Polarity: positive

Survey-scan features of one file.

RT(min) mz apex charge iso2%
4.64 250.177 1.2e4 - -
4.65 542.368 2.1e4 1 -
4.66 301.075 4.0e3 - -
4.67 279.092 1.0e4 1 -
4.67 362.191 5.1e3 - -
4.67 282.907 4.1e3 - -
4.67 231.907 5.9e3 - -
4.67 247.894 2.5e3 - -
4.68 272.933 9.3e3 - -
4.68 90.526 4.7e3 - -
4.69 232.927 9.2e3 - -
4.69 219.896 4.2e3 - -
4.69 271.188 1.0e4 - -
4.70 282.903 4.2e3 - -
4.71 225.195 2.1e4 - -
4.72 344.211 4.9e3 1 -
4.73 782.565 3.2e3 - -
4.73 270.168 2.7e3 - -
4.73 308.126 5.4e3 - -
4.73 171.992 4.4e3 - -
4.75 147.035 2.8e3 - -
4.76 231.910 5.5e3 - -
4.76 156.041 5.1e3 2 -
4.77 790.556 2.9e3 - -
4.78 118.065 9.4e3 - -
4.78 247.891 2.6e3 - -
4.78 274.968 2.5e3 - -
4.79 118.122 9.5e3 - -
4.79 359.289 7.7e3 1 -
4.80 347.122 1.2e4 1 -
4.80 392.182 1.1e4 1 -
4.80 272.933 9.5e3 - -
4.80 219.899 4.3e3 - -
4.80 253.098 2.5e3 - -
4.80 315.097 1.7e4 1 -
4.80 271.107 1.1e4 - -
4.80 254.105 8.0e3 - -
4.80 239.082 4.8e3 - -
4.80 446.228 3.3e3 - -
4.80 195.092 2.6e3 - -
